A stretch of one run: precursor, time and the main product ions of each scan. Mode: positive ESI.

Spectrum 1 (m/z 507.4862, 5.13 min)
**ABUNDANT (> 25 %)** 87.0406	131.0734	133.0662	133.0844	159.0976	177.1108	185.9497	247.9396	265.1768	278.2058	307.1933	348.2960	353.2804	359.8685	362.6707	373.8858	377.8786	425.7265	474.2823	498.2520	498.4958	504.8480

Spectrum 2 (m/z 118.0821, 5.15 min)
**ABUNDANT (> 25 %)** 118.0839
**LESS ABUNDANT (5–25 %)** 118.1383

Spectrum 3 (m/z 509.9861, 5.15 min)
**ABUNDANT (> 25 %)** 133.0864	321.9319	498.5051	507.5003
**LESS ABUNDANT (5–25 %)** 83.0474	131.0730	135.0890	165.0905	172.0940	177.1035	222.1483	248.9333	283.1734	323.3794	424.6794	449.9722	454.9483	456.2951	460.4985	488.1855	507.3259	508.0002

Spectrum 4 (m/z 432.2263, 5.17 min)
**ABUNDANT (> 25 %)** 119.0838	135.0792	415.2116
**LESS ABUNDANT (5–25 %)** 105.0654	111.0421	120.0834	133.0640	147.0670	216.1133	234.1202	249.0989	259.8947	298.2830	300.1031	313.0761	316.3824	330.8795	349.1429	367.1476	383.4434	416.2120	417.2320

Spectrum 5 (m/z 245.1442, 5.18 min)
**ABUNDANT (> 25 %)** 107.0874	119.0333	135.0783	169.0467	178.0627	227.0831
**LESS ABUNDANT (5–25 %)** 96.0749	106.8883	191.0232	203.0280	221.0368	237.0815

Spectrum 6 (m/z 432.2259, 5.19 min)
**ABUNDANT (> 25 %)** 119.0845	135.0810	281.1392	415.2101
**LESS ABUNDANT (5–25 %)** 89.0586	107.0853	120.0861	130.0582	136.0788	160.0877	166.0348	211.0557	282.1393	300.1124	367.6546	394.0081	416.2185
**LOW ABUNDANCE (≤ 5 %)** 111.0443	129.0582	199.1135	227.1295	413.2338

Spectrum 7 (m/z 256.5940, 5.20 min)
**ABUNDANT (> 25 %)** 143.0135	156.0318	169.0504	178.0548	236.0829	245.0933	250.7592	254.1018
**LESS ABUNDANT (5–25 %)** 98.9728	107.0808	119.0854	122.0691	123.1165	135.0807	177.0092	177.0937	201.0869	229.0231	233.0421	235.0785	237.1553	239.0471

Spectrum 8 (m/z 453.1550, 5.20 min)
**ABUNDANT (> 25 %)** 103.0744	116.0755	133.0866	140.0671	191.1327	247.2115	270.0766	271.2189	272.1705	279.0805	311.1831	342.8120	350.8694	359.8653	362.6911	390.3472	392.8528	399.2584	422.8478	423.7006	451.1808	451.2660

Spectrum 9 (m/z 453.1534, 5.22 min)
**ABUNDANT (> 25 %)** 189.0377	191.1010	243.0806	265.1801	276.0009	289.0826	291.1834	292.8310	304.8071	335.8701	339.9758	340.1676	350.8643	369.1896	386.3411	388.9201	401.2955	404.2224	410.2771	419.0743	430.8545	451.2741

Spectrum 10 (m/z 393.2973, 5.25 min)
**ABUNDANT (> 25 %)** 203.0685	217.0752	269.2650	293.2202	294.9073	340.8559	343.6813	351.2525	352.8505	372.6724	393.2964
**LESS ABUNDANT (5–25 %)** 147.1008	231.0491	243.0510	248.9384	289.1105	290.2381	316.0162	325.0881	347.1881	352.2191	355.8103

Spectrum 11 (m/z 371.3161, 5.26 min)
**ABUNDANT (> 25 %)** 268.2625
**LESS ABUNDANT (5–25 %)** 269.2644

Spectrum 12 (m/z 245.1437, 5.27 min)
**ABUNDANT (> 25 %)** 124.0860	162.1052	202.9615	229.0831	231.9186
**LESS ABUNDANT (5–25 %)** 117.8626	138.1726

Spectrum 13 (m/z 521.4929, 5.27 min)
**ABUNDANT (> 25 %)** 95.0117	103.0718	133.0893	147.1025	177.1156	191.1283	221.1352	386.2053	395.4818	408.1873	451.4811	506.8223	507.4924	507.5231	507.9979	516.5020	519.3273
**LESS ABUNDANT (5–25 %)** 185.9467	285.0963	415.8380	461.3001	485.8065

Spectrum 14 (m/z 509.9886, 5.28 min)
**ABUNDANT (> 25 %)** 283.1754	302.1807	337.6696	454.9265	476.8710	498.4878	507.4983	508.0043
**LESS ABUNDANT (5–25 %)** 89.0594	129.0885	221.1429	404.4156	418.0040	424.9880	457.2758	460.4910	465.7623	466.0875	470.2590	489.0031	490.9272	501.3867

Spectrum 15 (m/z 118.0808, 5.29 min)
**ABUNDANT (> 25 %)** 82.0103	100.0229	100.9948	110.9929	118.0843

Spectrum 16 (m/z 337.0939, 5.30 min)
**ABUNDANT (> 25 %)** 172.9852	194.9033	213.0392	242.2301	245.0650	247.0240	259.1258	261.9016	299.9031	318.9880	326.9241	334.0848	335.1579	335.2211
**LESS ABUNDANT (5–25 %)** 140.1647	291.1254

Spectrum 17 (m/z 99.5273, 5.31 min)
**ABUNDANT (> 25 %)** 88.0215	97.0284
**LESS ABUNDANT (5–25 %)** 82.0141	97.0059
**LOW ABUNDANCE (≤ 5 %)** 79.0552

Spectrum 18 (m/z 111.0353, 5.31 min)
**ABUNDANT (> 25 %)** 77.9971	79.0120	87.0021	88.0193	97.0247	99.0101	100.0290
**LESS ABUNDANT (5–25 %)** 92.9831

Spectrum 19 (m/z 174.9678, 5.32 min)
**ABUNDANT (> 25 %)** 131.9707	151.9749	156.9835	170.9603

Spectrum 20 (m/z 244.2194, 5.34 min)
**ABUNDANT (> 25 %)** 97.1000	203.0591	236.1313

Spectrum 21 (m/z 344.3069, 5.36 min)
**ABUNDANT (> 25 %)** 308.2952	309.3028	344.3115
**LESS ABUNDANT (5–25 %)** 190.9984	261.0384	278.2842	307.1637	307.2218	309.2685	319.9376	325.2760	326.3057	326.3735	327.1826	333.3890	335.1652
**LOW ABUNDANCE (≤ 5 %)** 202.0165

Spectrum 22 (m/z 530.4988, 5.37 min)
**ABUNDANT (> 25 %)** 89.0595	131.1046	133.0574	147.1001	148.1054	175.1011	201.1292	219.0983	268.1596	273.8381	319.1362	323.3481	343.1602	375.1193	376.1843	390.2908	439.2889	466.7839	485.7933	491.9458	494.1758	507.5024

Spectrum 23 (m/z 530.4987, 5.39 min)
**ABUNDANT (> 25 %)** 103.0671	105.0725	133.0874	147.1002	180.1136	194.1275	195.1211	264.1443	282.1957	290.1528	315.1796	334.0960	341.2030	350.1843	367.3611	384.1790	406.8591	489.4943	491.0600	507.3018	507.4953	519.5125

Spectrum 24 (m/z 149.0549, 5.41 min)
**ABUNDANT (> 25 %)** 105.0329	149.0580
**LOW ABUNDANCE (≤ 5 %)** 106.0356

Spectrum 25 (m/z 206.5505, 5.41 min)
**ABUNDANT (> 25 %)** 105.0329	179.0018	197.0114
**LESS ABUNDANT (5–25 %)** 106.0355	197.8639	198.9615	204.0484	204.9438

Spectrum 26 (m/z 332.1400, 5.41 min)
**ABUNDANT (> 25 %)** 149.0578
**LESS ABUNDANT (5–25 %)** 105.0318	150.0645

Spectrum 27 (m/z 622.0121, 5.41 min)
**ABUNDANT (> 25 %)** 95.0871	102.0659	147.1036	160.9909	177.1110	229.9202	306.9404	331.9529	337.1020	367.2163	393.9748	417.3597	452.0424	468.2878	469.0500	475.9943	477.9909	497.5444	535.1252	540.0044	619.2166	620.2263

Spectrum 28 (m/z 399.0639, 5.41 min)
**ABUNDANT (> 25 %)** 162.9197	180.9949	230.0823	262.0924	264.9946	267.0428	285.0235	309.3745	311.9121	322.9779	337.0999	337.1293	338.1071	338.1404	359.1482	364.1404	375.3691	376.7060	382.1567	389.0877	397.1871	399.0664

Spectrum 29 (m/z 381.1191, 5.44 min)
**ABUNDANT (> 25 %)** 111.1167	172.9405	178.9410	190.9563	214.9720	276.9125	305.1146	323.1226	341.1316	343.1436	359.1405	363.1464	364.4310	378.1244	379.1524
**LESS ABUNDANT (5–25 %)** 208.9618	273.8898	300.1533	352.8636	358.2372	360.1457	379.2375

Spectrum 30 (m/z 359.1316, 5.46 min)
**ABUNDANT (> 25 %)** 154.9333	172.9447	208.9619	341.1294
**LESS ABUNDANT (5–25 %)** 186.0513	190.9493	190.9872	197.0383	208.9135	232.9521	235.9025	242.9209	261.1730	262.9193	273.1416	280.9333	314.9358	325.9625	343.1365	351.8461	355.2070	357.1792

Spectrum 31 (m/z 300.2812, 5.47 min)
**ABUNDANT (> 25 %)** 282.2751
**LESS ABUNDANT (5–25 %)** 93.0699	97.0843	125.0567	185.9006	191.1780	211.1022	211.2063	234.1051	244.8661	245.0706	252.2698	252.9144	253.1774	254.9186	263.2310	264.2708	282.3179	282.9008	283.2808
**LOW ABUNDANCE (≤ 5 %)** 173.1167	291.8958

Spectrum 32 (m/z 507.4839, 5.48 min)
**ABUNDANT (> 25 %)** 113.0550	154.0451	177.1087	197.0152	223.0545	225.1231	247.1326	247.8795	251.0888	256.1516	297.9593	315.3404	330.0928	330.9337	339.9339	351.6626	389.8499	403.2046	427.0292	481.7575	498.5053	499.2263

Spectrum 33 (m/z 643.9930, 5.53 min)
**ABUNDANT (> 25 %)** 113.0588	133.0820	175.1027	177.1119	177.2056	280.1148	342.3000	365.4200	367.9286	370.8030	458.8175	476.1850	480.1665	483.7542	490.3467	567.1245	583.4896	589.2926	606.2680	611.2470	612.7704	618.8086

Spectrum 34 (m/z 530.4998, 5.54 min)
**ABUNDANT (> 25 %)** 89.0579	103.0757	117.0886	133.0874	177.1109	177.1723	184.0719	219.1291	300.0832	329.2246	377.8889	395.4803	439.2237	452.0141	466.3187	488.8220	504.3443	505.3047	507.5000	509.9930	527.8463	528.3415

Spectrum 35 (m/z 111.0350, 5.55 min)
**ABUNDANT (> 25 %)** 79.0170	90.5253	99.5300
**LESS ABUNDANT (5–25 %)** 79.5167	81.5183	88.0205	91.0250	98.5108	108.5166

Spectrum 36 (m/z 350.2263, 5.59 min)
**ABUNDANT (> 25 %)** 140.0359
**LESS ABUNDANT (5–25 %)** 84.0850	109.0723	149.1395	167.1022	197.1904	233.1825	240.1439	310.1502	311.1606	330.9152	335.2068
**LOW ABUNDANCE (≤ 5 %)** 304.9898	320.0966	333.1362	348.2299

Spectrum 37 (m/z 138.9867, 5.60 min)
**ABUNDANT (> 25 %)** 84.9577	102.9679	120.9813

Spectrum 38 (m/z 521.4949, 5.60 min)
**ABUNDANT (> 25 %)** 103.0751	117.0921	184.0731	406.2021	498.4921	507.4961	511.0285	519.3337
**LESS ABUNDANT (5–25 %)** 193.1409	213.1120	291.9286	333.1450	353.1882	369.6969	405.1463	406.8593	423.4976	480.9839	498.6591	507.9973	513.0477	513.7189

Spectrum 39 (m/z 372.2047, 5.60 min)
**ABUNDANT (> 25 %)** 162.0180	311.1270
**LESS ABUNDANT (5–25 %)** 180.0313	209.0979	237.0775	245.0671	254.2485	269.2817	271.0971	324.8628	348.1787	352.8869	356.8359
**LOW ABUNDANCE (≤ 5 %)** 162.1800	311.7113	339.1378

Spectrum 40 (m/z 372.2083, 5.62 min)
**ABUNDANT (> 25 %)** 162.0186	268.2632
**LESS ABUNDANT (5–25 %)** 120.9742	129.0534	129.0681	151.1470	159.0947	164.0247	227.0589	227.0922	228.9330	245.0630	251.8968	263.8349	287.3553	289.0223	293.2531	311.0626	331.2308	352.9098	362.1770	370.3077

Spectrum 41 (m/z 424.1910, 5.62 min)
**ABUNDANT (> 25 %)** 320.3011	388.1766	393.6708	405.1582	406.1910	407.1935	407.2188
**LESS ABUNDANT (5–25 %)** 95.0154	111.0758	229.1547	290.8962	297.3330	321.2980	348.1347	375.3606	387.1427	388.3495	404.2237	407.1560	408.9852	411.9982	416.2062

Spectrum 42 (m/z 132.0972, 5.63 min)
**ABUNDANT (> 25 %)** 86.0961	132.0996
**LESS ABUNDANT (5–25 %)** 113.9707
**LOW ABUNDANCE (≤ 5 %)** 116.0364

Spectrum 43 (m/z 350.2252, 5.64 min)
**ABUNDANT (> 25 %)** 140.0386
**LESS ABUNDANT (5–25 %)** 95.0865	119.0885	141.0411	142.0284	173.0646	197.0504	238.0338	270.8762	296.8817	306.1660	306.8702	313.9082	331.2227	332.3829
**LOW ABUNDANCE (≤ 5 %)** 288.1200

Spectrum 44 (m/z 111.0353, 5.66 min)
**ABUNDANT (> 25 %)** 79.0427	87.0028	88.0210

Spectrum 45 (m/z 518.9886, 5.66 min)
**ABUNDANT (> 25 %)** 89.0589	125.0938	150.9693	184.0720	210.9562	215.1788	273.8552	296.1240	433.0769	475.2925	476.8077	481.7854	485.2667	489.1855	498.4975	499.0352	503.3070	504.4393	507.4901	510.0005	514.5051	516.5054

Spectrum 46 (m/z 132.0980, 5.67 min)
**ABUNDANT (> 25 %)** 86.0945	113.9674	114.0612

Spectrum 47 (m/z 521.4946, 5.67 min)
**ABUNDANT (> 25 %)** 104.1045	105.1084	153.0298	184.0724	194.1113	342.2234	343.2415	369.1904	375.8839	390.3496	399.3494	427.7220	446.8268	453.9401	480.5057	486.9717	487.9251	507.4926	519.3292
**LESS ABUNDANT (5–25 %)** 350.0370	502.8640	507.8723

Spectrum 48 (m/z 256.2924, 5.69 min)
**ABUNDANT (> 25 %)** 171.1349	185.1530	215.1379

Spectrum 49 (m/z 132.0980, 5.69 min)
**ABUNDANT (> 25 %)** 86.0907	132.1018
**LESS ABUNDANT (5–25 %)** 105.0655	113.9623

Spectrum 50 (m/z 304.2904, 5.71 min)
**ABUNDANT (> 25 %)** 91.0694	113.0666	207.2154	212.2343	233.8934	241.8896	271.0817	278.8977
**LESS ABUNDANT (5–25 %)** 222.8851	244.0436	276.9033	284.1345	285.2784	299.0770	299.8788	302.2309

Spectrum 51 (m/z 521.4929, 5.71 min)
**ABUNDANT (> 25 %)** 139.1026	184.0898	349.0954	414.4717	451.4890	503.0107	507.4983	507.9993	519.3194
**LESS ABUNDANT (5–25 %)** 109.0626	205.1170	238.9565	284.8862	307.0783	346.9236	364.1827	412.2985	442.4768	481.8321	498.5089	500.0013	516.5166

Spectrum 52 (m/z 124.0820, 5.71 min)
**ABUNDANT (> 25 %)** 88.0443

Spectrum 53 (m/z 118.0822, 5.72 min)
**ABUNDANT (> 25 %)** 118.0851
**LESS ABUNDANT (5–25 %)** 117.0697	118.0369

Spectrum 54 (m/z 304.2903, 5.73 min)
**ABUNDANT (> 25 %)** 85.0657	143.0368	177.0347	183.0989	196.8822	212.2321	213.2395	242.1303	268.1978	281.1709	288.3616	291.8940
**LESS ABUNDANT (5–25 %)** 301.2090

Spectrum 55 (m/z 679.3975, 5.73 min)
**ABUNDANT (> 25 %)** 99.0447	131.0764	177.1106	221.1466	227.0799	268.0814	276.1494	303.1964	338.8485	439.2297	441.2779	442.1593	470.2390	491.3120	492.3496	494.3641	551.3046	574.7419	669.2833	677.3458	677.4135	677.4733

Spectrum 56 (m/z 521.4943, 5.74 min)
**ABUNDANT (> 25 %)** 498.4947	507.4962
**LESS ABUNDANT (5–25 %)** 85.0638	89.0598	147.0950	186.0327	202.0245	204.9791	205.0357	209.1099	250.9272	268.2946	279.0987	338.9798	349.8954	355.2090	361.9427	429.0937	442.8586	451.4820	500.1331	516.5191

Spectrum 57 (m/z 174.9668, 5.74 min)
**ABUNDANT (> 25 %)** 174.9700
**LESS ABUNDANT (5–25 %)** 134.9269	138.9602	156.9627

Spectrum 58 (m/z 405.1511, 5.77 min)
**ABUNDANT (> 25 %)** 88.9384	147.1084	271.2490	272.2532	281.0856	289.1589	290.8485	290.9050	312.1302	327.8698	333.6903	334.3464	347.3470	357.8771	360.2275	368.8812	369.1404	370.1401	387.1508	396.9168	403.2216	403.2579

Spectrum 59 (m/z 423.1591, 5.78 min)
**ABUNDANT (> 25 %)** 387.1479	405.1632	406.1706
**LESS ABUNDANT (5–25 %)** 119.0837	149.0099	163.1488	243.9955	343.8850	351.1328	357.1746	367.8725	369.1559	369.1811	370.1472	392.2039	407.1595	407.9979	410.1651	415.2353	417.5044	421.1333	421.2676

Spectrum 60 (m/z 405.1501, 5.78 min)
**ABUNDANT (> 25 %)** 109.1026	212.0008	241.9365	258.9893	310.9138	334.1590	351.1254	364.1672	365.8894	369.1381	376.0840	376.2142	387.1530	388.8829	389.1917	403.2209	403.2724
**LESS ABUNDANT (5–25 %)** 277.0575	285.1748	295.0250	367.1523	395.1437

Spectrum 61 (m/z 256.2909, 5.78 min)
**ABUNDANT (> 25 %)** 112.9885	151.0963	152.1465	153.1233	184.9513	211.1320

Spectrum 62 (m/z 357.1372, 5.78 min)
**ABUNDANT (> 25 %)** 142.9365	226.0309	250.9694	252.8496	269.9162	274.8950	291.0162	299.8994	301.8702	309.9018	313.9126	318.0519	341.2531

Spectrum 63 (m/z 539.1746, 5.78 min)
**ABUNDANT (> 25 %)** 111.1211	133.0833	207.1430	245.0850	323.1628	323.2211	359.2104	365.1513	409.0184	443.1912	454.2898	465.6828	479.2491	496.1731	501.2766	506.8152	507.5090	508.9803	527.4863	527.6164	535.9788	537.0007

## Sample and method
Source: Homo sapiens
MS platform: maXis
Study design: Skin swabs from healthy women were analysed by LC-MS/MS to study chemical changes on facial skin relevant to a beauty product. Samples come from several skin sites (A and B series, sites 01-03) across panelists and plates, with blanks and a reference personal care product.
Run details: method: C18 reverse phase, ESI positive, maXis; clinical group: healthy; material: facial skin swab; extract: ethanol-water 1:1
Dataset: Shiseido skin samples
Keywords: skin, beauty products
